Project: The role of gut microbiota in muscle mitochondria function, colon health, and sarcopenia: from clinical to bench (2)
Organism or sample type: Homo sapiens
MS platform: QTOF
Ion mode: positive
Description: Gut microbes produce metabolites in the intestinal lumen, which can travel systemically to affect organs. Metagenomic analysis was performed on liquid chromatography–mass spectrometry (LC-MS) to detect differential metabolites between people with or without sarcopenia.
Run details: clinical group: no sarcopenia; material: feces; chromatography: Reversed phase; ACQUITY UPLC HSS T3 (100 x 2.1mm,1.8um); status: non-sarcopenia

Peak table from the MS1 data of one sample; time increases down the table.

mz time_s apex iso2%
297.146 99 3.2e2 -
200.023 99 2.9e2 -
253.119 99 2.8e2 -
206.082 99 9.7e2 -
171.966 99 7.5e2 -
183.065 99 6.0e2 -
234.112 99 5.4e2 -
210.112 99 5.2e2 -
181.100 99 3.8e2 -
189.992 99 3.6e2 -
70.943 99 3.4e2 -
84.045 99 3.0e2 -
659.212 99 2.9e2 -
278.140 100 5.7e2 -
331.950 100 4.2e2 -
180.138 100 4.2e2 -
183.112 100 4.1e2 -
97.029 100 3.7e2 -
100.944 100 3.7e2 -
260.160 100 3.4e2 -
78.023 100 2.8e2 -
309.145 100 2.6e2 -
127.956 100 2.6e2 -
190.086 100 1.1e3 -
105.070 100 3.6e2 -
279.140 100 3.3e2 -
280.117 100 3.1e2 -
102.969 101 7.6e2 -
226.113 101 5.0e2 -
206.118 101 4.8e2 -
105.045 101 3.7e2 -
188.069 101 3.3e2 -
87.925 101 2.7e2 -
150.056 101 1.1e3 -
175.028 101 7.4e2 -
229.155 101 4.2e2 -
226.116 101 4.0e2 -
94.041 101 3.0e2 -
246.144 101 2.9e2 -
203.139 102 6.3e2 -
231.169 102 5.7e2 -
250.107 102 5.1e2 -
178.086 102 4.4e2 -
195.116 102 3.4e2 -
248.128 102 7.6e2 -
315.192 102 4.2e2 -
132.958 102 4.2e2 -
221.093 102 3.2e2 -
272.937 102 3.2e2 -
134.097 102 3.1e2 -
170.996 103 8.0e2 -
171.981 103 4.6e2 -
217.105 103 3.5e2 -
207.113 103 3.2e2 -
181.103 103 3.0e2 -
226.071 103 2.9e2 -
306.134 103 2.9e2 -
255.170 104 1.0e3 -
311.160 104 7.6e2 -
219.133 104 6.0e2 -
288.170 104 5.4e2 -
249.126 104 2.9e2 -
252.123 104 1.1e3 -
157.974 104 7.6e2 -
217.038 104 6.6e2 -
191.022 104 5.1e2 -
170.003 104 4.9e2 -
245.982 104 4.7e2 -
111.984 104 4.6e2 -
445.131 104 4.5e2 -
107.073 104 4.1e2 -
240.159 104 4.1e2 -
267.135 104 3.7e2 -
187.084 104 3.5e2 -
236.092 104 3.3e2 -
233.149 104 3.2e2 -
225.123 104 2.7e2 -
236.128 105 7.2e2 -
69.995 105 6.0e2 -
276.123 105 3.6e2 -
215.990 105 3.4e2 -
145.008 105 7.0e2 -
69.516 105 4.7e2 -
192.066 105 4.4e2 -
256.120 105 4.4e2 -
238.143 105 3.9e2 -
147.047 105 3.5e2 -
127.038 105 2.7e2 -
191.081 106 4.8e2 -
153.979 106 4.4e2 -
158.938 106 4.3e2 -
142.954 106 4.0e2 -
265.155 106 4.0e2 -
319.164 106 3.1e2 -
237.127 106 2.6e2 -
182.081 106 9.0e2 -
250.093 106 4.5e2 -
240.087 106 3.9e2 -
355.197 107 2.7e2 -
324.228 107 6.7e2 -
252.118 107 6.5e2 -
373.159 107 3.3e2 -
281.149 108 6.2e2 -
105.044 108 5.0e2 -
164.071 108 4.0e2 -
156.139 108 3.9e2 -
313.089 108 3.3e2 -
80.050 108 2.5e2 -
392.180 108 9.9e2 -
643.240 108 9.5e2 -
280.026 108 5.4e2 -
381.143 108 5.3e2 -
723.328 108 5.3e2 -
267.084 108 4.1e2 -
279.169 108 3.9e2 -
248.077 108 3.9e2 -
244.131 108 3.8e2 -
230.103 108 3.3e2 -
497.162 108 3.1e2 -
246.145 108 2.9e2 -
245.058 108 2.7e2 -
253.118 109 9.2e2 -
93.070 109 8.9e2 -
339.039 109 7.9e2 -
175.008 109 7.5e2 -
210.050 109 5.5e2 -
369.111 109 5.3e2 -
324.144 109 4.2e2 -
188.068 109 4.0e2 -
170.129 109 4.0e2 -
267.030 109 6.2e2 -
780.296 109 3.7e2 -
362.168 109 3.4e2 -
241.118 109 3.4e2 -
295.130 109 3.0e2 -
226.108 110 1.0e3 -
434.191 110 9.8e2 -
146.063 110 9.1e2 -
148.112 110 4.7e2 -
268.117 110 3.6e2 -
282.152 110 3.5e2 -
272.937 110 3.2e2 -
335.134 110 9.5e2 -
148.076 110 8.1e2 -
252.122 110 5.5e2 -
260.160 110 5.0e2 -
319.136 110 4.5e2 -
134.097 110 4.0e2 -
199.108 111 7.2e2 -
116.071 111 7.2e2 -
189.124 111 6.7e2 -
290.186 111 3.1e2 -
158.082 111 9.5e2 -
243.134 111 8.2e2 -
188.128 111 8.2e2 -
211.108 111 7.4e2 -
110.035 111 6.7e2 -
304.163 111 6.5e2 -
207.113 111 4.3e2 -
286.143 111 4.0e2 -
112.076 111 3.9e2 -
151.123 111 3.8e2 -
440.175 111 3.4e2 -
84.045 111 3.3e2 -
265.024 111 3.1e2 -
445.131 112 8.6e2 -
156.977 112 4.7e2 -
142.954 112 2.9e2 -
151.061 112 7.7e2 -
280.118 112 4.6e2 -
234.113 112 3.8e2 -
232.134 112 2.6e2 -
68.995 113 6.2e2 -
217.038 113 4.5e2 -
352.196 113 4.5e2 -
196.097 113 4.4e2 -
122.965 113 4.4e2 -
235.108 113 3.7e2 -
115.952 113 3.4e2 -
171.981 113 3.1e2 -
139.075 113 2.9e2 -
154.050 113 9.3e2 -
233.149 113 7.9e2 -
249.125 113 5.6e2 -
278.159 113 5.2e2 -
180.063 113 5.2e2 -
136.923 113 3.3e2 -
240.123 113 3.2e2 -
293.149 113 3.2e2 -
231.084 114 1.1e3 -
409.196 114 8.5e2 -
254.103 114 7.1e2 -
171.113 114 5.1e2 -
210.117 114 5.0e2 -
220.133 114 4.8e2 -
209.097 114 4.6e2 -
526.242 114 4.4e2 -
111.044 114 4.3e2 -
203.058 114 3.3e2 -
264.124 114 3.2e2 -
